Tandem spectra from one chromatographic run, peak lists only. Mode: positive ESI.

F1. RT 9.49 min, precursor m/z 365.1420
90.9781:100%  158.9630:48%  176.9772:13%  179.1033:10%  181.0888:17%
184.8981:12%  195.1095:13%  226.9501:26%  227.1210:10%  230.9842:12%
243.1065:23%  305.0562:13%  305.2222:10%  320.1497:12%  320.8586:10%
348.2168:10%  363.1509:22%  363.1836:25%

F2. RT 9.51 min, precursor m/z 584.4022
100.0826:27%  137.0054:21%  157.1235:21%  195.9635:27%  226.9534:24%
233.0318:23%  235.1612:24%  263.9524:32%  327.0666:27%  331.9506:30%
338.1103:25%  399.8297:21%  399.9325:24%  467.9223:27%  494.9182:21%
582.3690:89%  582.8815:32%  584.4023:100%

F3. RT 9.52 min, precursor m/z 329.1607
90.9751:18%  105.0032:7%  125.0652:11%  137.0964:7%  142.1201:7%
149.0592:11%  158.9630:13%  178.9019:6%  195.9802:9%  204.1529:11%
207.1265:20%  255.1223:11%  263.8928:8%  283.1564:20%  285.1523:7%
327.2277:7%  327.2581:17%  329.1590:100%

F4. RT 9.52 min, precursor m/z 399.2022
137.0512:45%  168.0381:37%  171.1024:37%  177.0879:46%  182.8684:48%
190.9705:40%  195.9849:48%  199.0740:67%  226.9538:66%  291.1543:45%
300.1787:48%  311.1508:42%  333.0968:49%  337.1617:43%  339.0634:48%
381.3481:39%  397.1469:70%  399.2000:100%

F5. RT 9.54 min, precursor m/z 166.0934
83.0611:5%  84.0437:3%  107.0599:4%  107.0817:2%  124.0509:2%
124.0871:100%  125.0841:10%  135.0730:2%  148.0875:3%  150.0757:2%

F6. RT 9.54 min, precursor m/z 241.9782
90.9752:100%  126.0254:85%  135.0923:85%  153.0844:61%  160.0682:67%
174.1059:82%  174.9774:70%  175.9513:97%  177.0081:52%  180.1467:64%
185.1315:67%  186.1063:64%  186.2232:64%  195.9760:85%  196.9470:70%
200.1932:52%  213.9826:73%  223.0921:76%

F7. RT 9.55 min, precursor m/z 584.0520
184.8918:16%  195.1151:17%  195.9722:19%  222.9739:12%  226.9562:18%
263.9570:37%  281.1358:13%  303.9471:12%  311.1284:14%  331.9519:15%
399.9320:19%  460.2540:10%  467.8952:16%  508.8657:12%  581.3527:11%
582.2144:10%  582.2701:12%  582.3661:100%

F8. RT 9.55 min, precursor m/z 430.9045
89.0579:9%  90.9760:39%  140.9752:8%  158.9641:35%  165.0869:9%
190.0270:10%  223.1333:7%  226.9506:100%  227.0485:7%  235.0332:9%
249.0670:7%  260.0192:10%  296.8492:9%  326.1406:7%  360.8889:8%
363.2866:11%  428.2990:24%  429.2745:50%

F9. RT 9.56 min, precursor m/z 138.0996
97.0703:3%  98.0954:4%  99.0435:4%  138.1029:100%

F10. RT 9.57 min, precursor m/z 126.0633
84.0438:54%  84.0574:83%  85.0429:83%  123.0576:33%  124.0878:100%

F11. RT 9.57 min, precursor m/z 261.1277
90.9757:18%  125.0294:4%  126.0288:5%  128.0403:4%  135.0843:4%
144.0341:6%  148.0099:4%  158.9657:3%  161.1013:6%  166.1909:3%
171.1381:4%  189.0948:3%  214.1210:5%  217.1555:5%  261.1306:100%

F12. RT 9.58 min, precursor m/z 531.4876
90.9758:14%  135.1158:6%  175.1534:5%  226.9512:100%  230.9903:6%
252.0779:5%  263.9526:8%  310.8146:6%  326.9893:7%  455.9527:5%
465.0336:6%  529.1343:5%  529.1985:5%  529.2670:5%  529.3541:7%
529.4095:7%  529.5525:8%  531.4901:69%

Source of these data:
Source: Homo sapiens
Acquired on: impact
Time: day 18
Extract: ethanol-water (9:1)
Clinical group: healthy
Material: feces
Method: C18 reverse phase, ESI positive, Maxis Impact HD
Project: Malawi Legume Study
